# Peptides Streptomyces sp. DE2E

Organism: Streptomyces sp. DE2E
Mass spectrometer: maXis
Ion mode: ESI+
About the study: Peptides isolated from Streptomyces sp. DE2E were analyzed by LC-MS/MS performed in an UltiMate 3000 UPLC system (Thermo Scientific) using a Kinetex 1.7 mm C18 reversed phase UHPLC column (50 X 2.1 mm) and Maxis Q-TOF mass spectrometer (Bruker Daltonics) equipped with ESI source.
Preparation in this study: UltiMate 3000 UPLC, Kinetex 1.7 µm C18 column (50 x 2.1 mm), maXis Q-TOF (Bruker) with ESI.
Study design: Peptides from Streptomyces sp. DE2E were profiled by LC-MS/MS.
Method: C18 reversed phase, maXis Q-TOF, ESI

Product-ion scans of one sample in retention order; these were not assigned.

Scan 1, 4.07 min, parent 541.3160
107.073 → 5, 133.089 → 6, 143.111 → 5, 176.997 → 6, 197.118 → 8, 199.145 → 5, 215.059 → 7, 215.126 → 100, 216.108 → 8, 216.131 → 11, 240.900 → 5, 259.147 → 15, 260.154 → 9, 303.177 → 12, 335.989 → 5, 383.038 → 5, 395.433 → 8, 424.448 → 5, 424.484 → 8, 442.179 → 7, 470.395 → 6, 480.471 → 8

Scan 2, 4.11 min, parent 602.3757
107.078 → 5, 133.091 → 4, 151.102 → 3, 197.094 → 5, 197.117 → 4, 203.054 → 3, 215.126 → 100, 216.133 → 12, 221.138 → 3, 241.132 → 4, 259.152 → 13, 260.155 → 3, 261.139 → 3, 286.207 → 3, 289.964 → 3, 303.169 → 11, 318.884 → 3, 347.201 → 4, 354.950 → 3, 444.960 → 3, 470.915 → 3, 567.339 → 4

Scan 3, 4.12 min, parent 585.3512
171.133 → 7, 197.106 → 14, 210.821 → 9, 215.126 → 100, 216.139 → 11, 241.142 → 11, 247.088 → 8, 259.077 → 8, 259.132 → 10, 259.158 → 10, 268.897 → 9, 285.181 → 7, 295.101 → 8, 301.097 → 7, 303.117 → 9, 340.771 → 8, 355.004 → 9, 376.057 → 7, 493.042 → 9, 557.959 → 8, 557.986 → 8, 558.026 → 17

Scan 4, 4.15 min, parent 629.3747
133.081 → 7, 136.936 → 9, 158.066 → 7, 189.111 → 8, 215.094 → 8, 215.128 → 100, 216.134 → 9, 217.072 → 8, 230.165 → 6, 233.036 → 7, 259.131 → 8, 259.158 → 12, 270.800 → 6, 285.164 → 8, 296.847 → 8, 301.156 → 7, 303.186 → 10, 304.116 → 8, 304.190 → 8, 347.209 → 12, 440.842 → 9, 626.821 → 7

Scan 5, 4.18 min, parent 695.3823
107.044 → 5, 141.086 → 5, 172.051 → 4, 191.124 → 3, 198.994 → 4, 215.128 → 4, 216.125 → 5, 239.127 → 3, 285.131 → 3, 345.003 → 3, 352.196 → 3, 388.819 → 4, 408.719 → 3, 423.829 → 3, 467.196 → 3, 508.059 → 4, 560.901 → 3, 570.691 → 3, 622.038 → 5, 622.980 → 3, 635.154 → 3, 695.387 → 100

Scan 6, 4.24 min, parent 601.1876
129.048 → 2, 197.126 → 1, 220.938 → 1, 262.875 → 1, 277.067 → 5, 288.027 → 1, 306.106 → 1, 347.046 → 1, 347.107 → 9, 348.094 → 2, 348.119 → 2, 365.054 → 2, 365.121 → 19, 366.084 → 2, 366.128 → 5, 398.991 → 1, 513.117 → 3, 513.143 → 3, 514.069 → 1, 514.150 → 1, 515.157 → 1, 601.189 → 100

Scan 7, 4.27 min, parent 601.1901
110.078 → 6, 164.050 → 4, 208.082 → 5, 223.166 → 3, 237.153 → 4, 239.018 → 4, 277.071 → 20, 288.952 → 4, 303.088 → 4, 341.245 → 4, 347.100 → 6, 348.120 → 7, 356.967 → 5, 365.119 → 27, 366.122 → 6, 368.907 → 3, 408.884 → 4, 410.969 → 4, 461.144 → 4, 513.101 → 5, 513.130 → 12, 601.192 → 100

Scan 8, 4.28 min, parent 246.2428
102.088 → 7, 105.066 → 8, 106.090 → 6, 120.078 → 20, 124.091 → 7, 154.071 → 9, 162.048 → 7, 180.168 → 12, 182.188 → 5, 184.083 → 5, 184.209 → 11, 184.995 → 5, 188.921 → 5, 189.102 → 7, 201.990 → 7, 202.232 → 6, 228.229 → 38, 246.242 → 100

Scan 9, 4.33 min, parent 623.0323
245.937 → 5, 289.943 → 8, 290.928 → 6, 291.939 → 5, 329.957 → 5, 331.954 → 12, 333.947 → 6, 351.959 → 11, 393.970 → 30, 395.962 → 6, 413.977 → 19, 415.973 → 18, 455.986 → 20, 457.985 → 7, 475.992 → 21, 477.990 → 45, 478.987 → 6, 540.007 → 100, 541.008 → 10, 558.017 → 34, 621.346 → 19, 623.033 → 84

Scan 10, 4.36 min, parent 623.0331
125.992 → 5, 287.950 → 5, 289.943 → 9, 290.926 → 7, 311.948 → 7, 331.953 → 14, 351.959 → 7, 353.958 → 6, 393.970 → 25, 395.968 → 5, 413.976 → 15, 415.975 → 18, 455.987 → 24, 457.977 → 8, 475.994 → 26, 477.989 → 47, 540.005 → 100, 541.012 → 15, 558.016 → 35, 559.022 → 6, 621.352 → 8, 623.029 → 98

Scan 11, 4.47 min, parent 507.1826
129.047 → 3, 140.064 → 3, 141.075 → 4, 156.085 → 4, 179.972 → 4, 235.019 → 4, 249.072 → 3, 258.863 → 4, 263.061 → 4, 266.111 → 4, 271.032 → 4, 271.113 → 10, 277.048 → 4, 283.820 → 3, 284.783 → 4, 289.115 → 3, 299.112 → 3, 375.844 → 3, 419.118 → 4, 420.126 → 4, 426.950 → 3, 507.185 → 100

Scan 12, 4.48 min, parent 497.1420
149.022 → 100, 150.024 → 15, 161.054 → 12, 189.052 → 6, 193.048 → 37, 207.067 → 23, 208.071 → 8, 214.081 → 6, 243.167 → 5, 244.163 → 5, 251.053 → 8, 251.094 → 41, 252.094 → 8, 252.976 → 5, 255.059 → 6, 265.061 → 7, 265.098 → 24, 275.050 → 5, 287.108 → 6, 291.084 → 11, 321.088 → 6, 497.139 → 29

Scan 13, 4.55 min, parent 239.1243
100.112 → 41, 105.075 → 3, 120.980 → 3, 129.043 → 3, 130.155 → 3, 142.156 → 100, 143.165 → 5, 174.976 → 3, 184.179 → 7, 184.208 → 15, 185.211 → 3, 186.215 → 25, 195.089 → 3, 198.188 → 3, 200.987 → 3, 201.909 → 3, 220.009 → 2

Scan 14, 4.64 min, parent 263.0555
118.073 → 6, 139.025 → 5, 149.067 → 7, 150.103 → 5, 162.014 → 4, 170.962 → 5, 174.987 → 4, 185.018 → 6, 197.082 → 5, 207.020 → 10, 219.159 → 5, 224.992 → 10, 225.042 → 100, 226.024 → 9, 226.043 → 16, 227.030 → 18, 228.020 → 10, 229.030 → 12, 231.033 → 5, 241.027 → 4, 243.005 → 6, 248.003 → 4

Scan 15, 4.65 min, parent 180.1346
96.903 → 24, 111.969 → 33, 114.953 → 44, 119.049 → 21, 132.961 → 34, 135.941 → 20, 137.108 → 23, 139.099 → 29, 146.062 → 26, 149.045 → 29, 151.022 → 45, 153.137 → 51, 167.003 → 42, 167.055 → 52, 167.119 → 20, 168.049 → 51, 168.965 → 22, 168.983 → 57, 169.036 → 100, 169.998 → 34, 170.029 → 42, 170.962 → 28

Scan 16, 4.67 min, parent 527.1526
120.044 → 3, 177.037 → 3, 186.807 → 3, 207.068 → 4, 213.046 → 4, 229.070 → 4, 231.062 → 3, 273.076 → 4, 277.081 → 3, 291.024 → 3, 291.080 → 23, 292.088 → 5, 297.026 → 5, 299.012 → 3, 322.168 → 3, 329.029 → 3, 347.109 → 14, 365.164 → 4, 412.064 → 3, 439.098 → 5, 448.977 → 4, 527.148 → 100

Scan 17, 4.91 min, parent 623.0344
125.991 → 5, 287.948 → 5, 289.942 → 7, 291.937 → 6, 331.953 → 14, 333.948 → 5, 351.956 → 11, 353.959 → 5, 393.971 → 30, 395.966 → 7, 413.975 → 15, 415.974 → 16, 455.991 → 21, 457.990 → 6, 475.996 → 22, 477.987 → 38, 478.986 → 7, 540.008 → 100, 541.008 → 13, 558.017 → 32, 559.018 → 5, 623.032 → 93

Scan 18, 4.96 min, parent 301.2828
109.099 → 6, 123.120 → 7, 133.063 → 6, 150.975 → 10, 169.028 → 13, 212.147 → 7, 216.033 → 7, 237.822 → 8, 237.937 → 5, 238.042 → 5, 240.231 → 100, 241.185 → 7, 241.234 → 20, 247.087 → 7, 249.033 → 5, 253.172 → 8, 256.882 → 5, 259.067 → 9, 275.071 → 7, 282.189 → 6, 295.121 → 5, 297.114 → 8

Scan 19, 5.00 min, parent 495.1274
109.099 → 3, 132.981 → 3, 151.116 → 3, 175.138 → 3, 228.050 → 3, 259.012 → 3, 259.060 → 3, 281.206 → 3, 294.885 → 3, 311.983 → 4, 321.167 → 3, 330.193 → 3, 345.019 → 3, 347.108 → 23, 348.025 → 3, 348.115 → 4, 389.011 → 4, 418.845 → 3, 438.887 → 3, 447.002 → 4, 461.148 → 3, 495.126 → 100

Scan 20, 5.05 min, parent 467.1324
101.989 → 6, 135.047 → 7, 149.024 → 24, 150.027 → 8, 163.038 → 100, 164.041 → 19, 167.040 → 7, 178.034 → 5, 182.104 → 5, 189.061 → 6, 190.043 → 5, 195.004 → 6, 207.066 → 26, 221.083 → 30, 265.096 → 14, 266.111 → 4, 292.816 → 5, 295.042 → 5, 303.061 → 6, 335.166 → 5, 423.072 → 5, 467.130 → 11

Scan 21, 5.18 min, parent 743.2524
163.044 → 7, 215.135 → 5, 229.151 → 13, 246.865 → 8, 277.083 → 13, 288.914 → 7, 303.122 → 5, 322.869 → 8, 337.069 → 6, 370.948 → 5, 463.222 → 5, 484.902 → 7, 489.169 → 6, 491.742 → 8, 504.211 → 6, 513.131 → 7, 563.247 → 6, 631.770 → 7, 648.292 → 5, 655.198 → 6, 677.927 → 5, 743.252 → 100

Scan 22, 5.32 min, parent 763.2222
98.995 → 6, 125.083 → 5, 133.086 → 6, 167.022 → 5, 169.105 → 7, 220.045 → 6, 225.027 → 5, 228.874 → 6, 277.062 → 6, 291.076 → 12, 328.776 → 8, 362.897 → 5, 365.132 → 16, 439.930 → 5, 479.152 → 5, 510.139 → 7, 527.148 → 12, 579.050 → 7, 598.062 → 6, 633.999 → 6, 642.696 → 6, 763.225 → 100

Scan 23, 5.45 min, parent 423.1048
163.012 → 15, 163.038 → 100, 164.046 → 13, 165.045 → 7, 178.010 → 5, 197.106 → 8, 210.028 → 6, 221.076 → 26, 222.092 → 8, 299.084 → 6, 308.918 → 7, 315.029 → 6, 331.183 → 6, 360.078 → 6, 387.923 → 6

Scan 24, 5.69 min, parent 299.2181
178.994 → 2, 183.109 → 2, 205.016 → 2, 225.044 → 20, 226.040 → 3, 227.026 → 5, 247.008 → 2, 261.048 → 2, 265.019 → 6, 266.027 → 3, 266.996 → 23, 267.965 → 3, 268.003 → 9, 268.943 → 3, 268.990 → 6, 269.987 → 3, 281.054 → 6, 283.032 → 37, 284.030 → 20, 285.029 → 11, 287.007 → 4, 299.218 → 100

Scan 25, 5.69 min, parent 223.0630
111.040 → 9, 135.006 → 9, 135.080 → 10, 151.025 → 12, 169.033 → 34, 170.033 → 15, 171.013 → 13, 176.987 → 9, 177.955 → 10, 181.122 → 9, 188.964 → 10, 191.001 → 34, 196.972 → 12, 203.023 → 12, 207.031 → 100, 208.034 → 12, 209.014 → 63, 210.016 → 15, 210.988 → 11, 211.014 → 9, 214.990 → 10, 217.092 → 9

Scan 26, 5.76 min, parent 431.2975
112.896 → 4, 119.086 → 4, 155.151 → 5, 171.009 → 5, 176.007 → 5, 189.003 → 4, 189.170 → 4, 191.008 → 4, 238.923 → 4, 239.883 → 4, 241.097 → 4, 247.094 → 4, 270.174 → 4, 289.100 → 4, 334.137 → 5, 369.161 → 4, 381.277 → 4, 387.153 → 6, 404.942 → 5, 405.164 → 15, 423.191 → 4, 431.299 → 100

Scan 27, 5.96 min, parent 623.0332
125.994 → 7, 269.936 → 8, 287.950 → 7, 289.944 → 10, 290.925 → 7, 331.953 → 16, 351.953 → 9, 353.952 → 7, 373.964 → 8, 393.972 → 36, 395.967 → 8, 413.973 → 20, 415.969 → 10, 455.986 → 26, 457.986 → 8, 475.992 → 31, 477.990 → 44, 478.979 → 7, 540.005 → 100, 541.016 → 14, 558.016 → 30, 623.031 → 82

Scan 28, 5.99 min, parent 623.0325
289.941 → 11, 290.929 → 9, 329.951 → 5, 331.953 → 13, 333.948 → 8, 351.962 → 11, 353.953 → 9, 373.962 → 5, 393.970 → 21, 395.969 → 5, 413.978 → 19, 415.972 → 16, 455.987 → 24, 457.981 → 8, 475.993 → 28, 477.991 → 51, 478.986 → 6, 540.004 → 100, 541.005 → 13, 558.018 → 34, 559.024 → 6, 623.032 → 81

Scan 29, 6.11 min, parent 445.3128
121.111 → 2, 160.063 → 2, 160.993 → 2, 177.962 → 2, 196.060 → 3, 232.033 → 2, 233.115 → 2, 267.127 → 2, 365.161 → 3, 401.165 → 2, 406.180 → 2, 437.197 → 2, 438.183 → 3, 445.313 → 100

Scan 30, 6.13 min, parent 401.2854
115.954 → 9, 116.960 → 5, 125.027 → 5, 148.960 → 6, 151.983 → 6, 162.983 → 4, 178.104 → 5, 189.938 → 4, 221.113 → 5, 225.022 → 5, 229.880 → 6, 256.136 → 5, 281.111 → 4, 289.097 → 4, 302.161 → 6, 308.961 → 8, 331.962 → 5, 365.233 → 5, 401.287 → 100

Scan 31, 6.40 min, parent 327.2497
183.082 → 7, 187.964 → 6, 196.997 → 7, 220.902 → 8, 234.026 → 7, 239.117 → 6, 251.067 → 8, 257.128 → 6, 268.263 → 11, 283.885 → 5, 287.089 → 6, 297.188 → 10, 305.039 → 7, 327.251 → 100

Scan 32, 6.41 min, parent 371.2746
99.041 → 4, 101.996 → 3, 123.083 → 3, 146.010 → 4, 155.007 → 3, 159.010 → 3, 170.000 → 4, 177.096 → 4, 177.128 → 3, 187.126 → 5, 196.979 → 3, 217.100 → 3, 219.106 → 3, 230.946 → 3, 250.881 → 3, 286.118 → 4, 303.069 → 3, 303.120 → 3, 305.021 → 3, 326.743 → 3, 353.972 → 3, 371.274 → 100

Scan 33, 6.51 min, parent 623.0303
287.944 → 6, 289.945 → 11, 290.927 → 6, 291.937 → 7, 329.955 → 6, 331.954 → 18, 333.945 → 7, 351.959 → 11, 353.954 → 5, 373.965 → 6, 393.971 → 31, 395.970 → 6, 413.976 → 17, 415.968 → 14, 455.986 → 21, 457.972 → 8, 475.993 → 29, 477.989 → 41, 540.007 → 100, 541.010 → 10, 558.016 → 33, 623.033 → 82

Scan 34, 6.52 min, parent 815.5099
133.065 → 6, 189.058 → 7, 195.002 → 5, 204.058 → 5, 229.060 → 6, 256.822 → 8, 269.207 → 6, 274.968 → 6, 292.251 → 6, 298.992 → 8, 302.826 → 5, 330.755 → 6, 415.921 → 5, 477.083 → 5, 554.603 → 5, 601.078 → 7, 771.508 → 5, 772.186 → 6, 815.510 → 100

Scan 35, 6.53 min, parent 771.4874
121.069 → 3, 134.087 → 4, 161.117 → 3, 165.046 → 2, 259.110 → 2, 279.799 → 2, 294.824 → 2, 298.136 → 2, 310.705 → 3, 320.848 → 3, 331.178 → 3, 340.137 → 4, 386.901 → 3, 398.969 → 2, 434.773 → 2, 457.908 → 3, 503.748 → 2, 515.108 → 3, 519.131 → 2, 521.255 → 3, 749.671 → 2, 771.491 → 100

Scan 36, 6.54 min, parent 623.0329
269.936 → 6, 287.947 → 7, 289.938 → 11, 290.927 → 7, 291.942 → 6, 311.946 → 7, 331.956 → 17, 351.960 → 12, 353.953 → 8, 393.968 → 30, 395.960 → 6, 413.972 → 15, 414.962 → 5, 415.970 → 13, 455.988 → 20, 457.983 → 8, 475.997 → 29, 477.988 → 44, 540.007 → 100, 541.003 → 12, 558.015 → 33, 623.031 → 77

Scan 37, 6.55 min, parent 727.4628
124.918 → 2, 181.075 → 2, 199.094 → 2, 229.098 → 3, 285.138 → 3, 296.146 → 3, 340.219 → 2, 343.065 → 2, 345.234 → 13, 346.236 → 3, 354.007 → 2, 357.224 → 2, 401.006 → 2, 417.179 → 2, 461.106 → 2, 485.937 → 2, 491.778 → 2, 512.132 → 2, 614.341 → 2, 673.387 → 2, 679.983 → 2, 727.458 → 100

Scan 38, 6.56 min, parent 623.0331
125.992 → 5, 287.948 → 6, 289.942 → 10, 290.924 → 7, 291.942 → 6, 329.958 → 5, 331.952 → 14, 351.962 → 11, 391.975 → 5, 393.970 → 25, 413.977 → 18, 415.970 → 17, 455.986 → 22, 457.982 → 8, 475.995 → 26, 477.990 → 50, 478.991 → 5, 540.006 → 100, 541.010 → 11, 558.014 → 35, 559.018 → 6, 623.030 → 71

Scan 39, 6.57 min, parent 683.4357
96.922 → 6, 137.057 → 6, 152.177 → 4, 157.098 → 5, 188.060 → 4, 188.918 → 4, 219.122 → 6, 220.911 → 4, 262.101 → 4, 275.819 → 5, 287.139 → 8, 302.909 → 4, 355.201 → 5, 358.992 → 4, 367.765 → 6, 379.222 → 4, 382.770 → 5, 393.318 → 7, 412.969 → 5, 468.163 → 4, 680.329 → 4, 683.432 → 100

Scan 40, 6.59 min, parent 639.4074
96.924 → 5, 133.079 → 7, 151.147 → 5, 176.116 → 6, 181.082 → 9, 198.865 → 5, 209.075 → 5, 230.934 → 6, 240.955 → 6, 242.898 → 6, 277.001 → 7, 297.189 → 7, 308.760 → 9, 329.063 → 6, 348.257 → 6, 374.816 → 7, 392.951 → 6, 478.208 → 5, 519.277 → 11, 623.389 → 6, 630.897 → 6, 639.403 → 100

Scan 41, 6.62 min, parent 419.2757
155.009 → 2, 155.068 → 5, 169.037 → 2, 171.067 → 3, 174.052 → 3, 181.004 → 3, 181.130 → 2, 199.043 → 3, 211.152 → 3, 222.912 → 2, 250.052 → 2, 279.063 → 2, 293.090 → 3, 293.145 → 11, 294.121 → 2, 294.881 → 2, 295.137 → 3, 333.141 → 3, 346.239 → 3, 391.222 → 2, 417.287 → 2, 419.278 → 100

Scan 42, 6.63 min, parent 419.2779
193.088 → 6, 194.088 → 7, 194.968 → 7, 199.087 → 5, 239.913 → 6, 257.184 → 6, 293.141 → 15, 293.178 → 6, 318.916 → 5, 380.201 → 7, 419.277 → 100

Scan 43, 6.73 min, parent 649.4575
138.901 → 63, 139.995 → 62, 162.994 → 68, 167.077 → 62, 184.958 → 59, 193.048 → 76, 222.884 → 65, 226.122 → 55, 244.860 → 80, 249.168 → 62, 251.091 → 85, 261.220 → 69, 279.020 → 58, 292.235 → 59, 348.984 → 68, 375.077 → 56, 380.918 → 60, 411.153 → 60, 489.810 → 74, 587.440 → 100, 593.282 → 68

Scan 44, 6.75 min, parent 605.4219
123.082 → 5, 194.823 → 5, 203.148 → 6, 261.226 → 6, 280.912 → 5, 327.111 → 6, 345.244 → 5, 352.966 → 5, 355.232 → 5, 409.187 → 7, 429.095 → 6, 456.967 → 6, 587.424 → 6, 605.423 → 100

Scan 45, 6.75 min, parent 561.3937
143.123 → 4, 164.068 → 3, 167.007 → 3, 173.026 → 3, 219.102 → 4, 246.064 → 3, 253.089 → 3, 268.973 → 3, 285.223 → 3, 305.256 → 3, 307.220 → 3, 314.816 → 4, 330.773 → 3, 351.094 → 3, 356.753 → 3, 503.357 → 3, 553.861 → 3, 559.508 → 4, 561.397 → 100

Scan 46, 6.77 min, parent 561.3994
131.036 → 8, 189.012 → 7, 197.071 → 8, 203.107 → 5, 209.078 → 6, 217.040 → 6, 218.895 → 6, 221.117 → 7, 241.968 → 6, 243.142 → 6, 249.150 → 5, 264.059 → 6, 340.083 → 8, 399.767 → 6, 561.398 → 100

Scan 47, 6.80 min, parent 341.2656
109.012 → 2, 142.956 → 3, 149.934 → 3, 150.092 → 2, 151.109 → 3, 164.031 → 2, 202.853 → 2, 203.068 → 3, 215.024 → 2, 222.946 → 3, 238.886 → 2, 253.018 → 2, 277.108 → 2, 299.127 → 3, 321.263 → 3, 341.263 → 100

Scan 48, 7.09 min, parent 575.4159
165.168 → 4, 187.013 → 5, 196.871 → 5, 225.049 → 4, 227.173 → 5, 292.004 → 3, 341.139 → 4, 362.890 → 5, 426.967 → 4, 501.090 → 4, 519.250 → 10, 575.410 → 100

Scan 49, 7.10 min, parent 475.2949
152.979 → 3, 184.894 → 2, 185.020 → 4, 207.110 → 2, 216.918 → 2, 250.974 → 3, 251.012 → 16, 251.048 → 100, 252.056 → 11, 253.059 → 4, 265.096 → 3, 288.861 → 2, 292.089 → 2, 305.122 → 3, 307.012 → 3, 307.108 → 85, 308.109 → 19, 309.122 → 4, 349.863 → 3, 363.171 → 53, 364.164 → 15, 419.241 → 3

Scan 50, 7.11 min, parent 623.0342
289.941 → 7, 291.941 → 6, 292.924 → 6, 311.940 → 6, 331.951 → 13, 333.951 → 6, 351.958 → 9, 353.947 → 7, 373.964 → 6, 393.969 → 31, 413.981 → 13, 415.970 → 15, 455.986 → 17, 457.988 → 7, 475.995 → 28, 477.989 → 35, 478.996 → 9, 539.906 → 8, 540.007 → 100, 541.010 → 15, 558.020 → 30, 623.032 → 85

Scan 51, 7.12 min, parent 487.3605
137.100 → 2, 138.890 → 2, 175.030 → 1, 191.011 → 2, 208.925 → 1, 244.002 → 2, 253.269 → 1, 281.994 → 2, 339.999 → 1, 394.332 → 1, 440.763 → 1, 485.053 → 1, 485.119 → 3, 487.361 → 100

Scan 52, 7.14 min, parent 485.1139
127.079 → 7, 148.106 → 11, 176.063 → 5, 177.120 → 10, 196.863 → 8, 202.975 → 8, 216.865 → 7, 226.043 → 8, 283.166 → 6, 285.803 → 6, 299.059 → 6, 301.067 → 12, 302.054 → 10, 345.327 → 6, 357.954 → 5, 358.006 → 6, 485.110 → 100

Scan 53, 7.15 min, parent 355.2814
111.059 → 7, 131.093 → 8, 136.090 → 6, 164.924 → 9, 171.966 → 6, 175.122 → 5, 182.105 → 7, 195.145 → 6, 199.078 → 7, 209.017 → 7, 219.119 → 6, 225.040 → 13, 230.137 → 7, 259.213 → 6, 276.096 → 5, 285.001 → 5, 288.976 → 6, 331.229 → 6, 355.279 → 100

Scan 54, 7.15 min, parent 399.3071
115.959 → 3, 133.972 → 8, 140.067 → 2, 142.997 → 2, 145.102 → 2, 148.976 → 2, 166.931 → 3, 185.889 → 2, 197.068 → 3, 198.993 → 3, 204.917 → 2, 223.993 → 2, 311.298 → 6, 312.306 → 2, 379.301 → 2, 399.308 → 100

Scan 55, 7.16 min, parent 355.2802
101.046 → 11, 113.045 → 8, 117.071 → 12, 119.084 → 7, 148.092 → 8, 149.104 → 8, 159.121 → 8, 167.978 → 8, 204.947 → 7, 207.105 → 8, 208.097 → 5, 213.043 → 6, 225.026 → 7, 226.040 → 10, 230.824 → 6, 232.143 → 7, 268.928 → 10, 280.201 → 6, 289.112 → 10, 331.224 → 9, 355.283 → 100

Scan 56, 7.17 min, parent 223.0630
131.089 → 35, 138.962 → 32, 140.959 → 46, 141.945 → 40, 169.038 → 57, 190.933 → 49, 191.001 → 47, 198.087 → 47, 207.020 → 39, 207.039 → 47, 208.962 → 33, 209.017 → 100, 219.077 → 32

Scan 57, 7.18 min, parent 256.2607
100.075 → 32, 102.090 → 100, 109.079 → 39, 114.090 → 26, 131.132 → 35, 150.135 → 45, 153.936 → 31, 158.160 → 33, 164.074 → 29, 189.070 → 27, 200.185 → 30, 202.127 → 29, 203.029 → 41, 208.951 → 31, 212.242 → 34, 213.231 → 29, 254.129 → 56, 254.236 → 33

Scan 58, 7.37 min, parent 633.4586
135.001 → 4, 140.901 → 4, 186.931 → 3, 189.062 → 3, 202.816 → 3, 220.902 → 5, 266.006 → 3, 269.883 → 5, 273.096 → 4, 297.097 → 3, 309.854 → 3, 318.873 → 3, 327.173 → 4, 349.761 → 3, 428.863 → 4, 458.402 → 3, 479.250 → 4, 486.749 → 3, 575.269 → 3, 633.455 → 100

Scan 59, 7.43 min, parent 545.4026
135.082 → 4, 184.883 → 4, 192.860 → 5, 198.866 → 4, 222.869 → 5, 242.847 → 7, 247.049 → 4, 248.887 → 4, 320.828 → 4, 339.986 → 5, 349.088 → 4, 448.315 → 4, 455.130 → 4, 542.447 → 4, 545.400 → 100

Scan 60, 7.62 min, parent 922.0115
175.949 → 2, 175.991 → 2, 200.860 → 1, 305.126 → 2, 306.829 → 1, 331.130 → 2, 369.347 → 1, 375.921 → 2, 396.210 → 1, 437.207 → 2, 494.113 → 2, 506.759 → 2, 578.463 → 2, 606.406 → 2, 618.667 → 2, 673.005 → 2, 677.993 → 2, 703.279 → 2, 779.548 → 1, 789.975 → 4, 857.357 → 1, 922.005 → 100
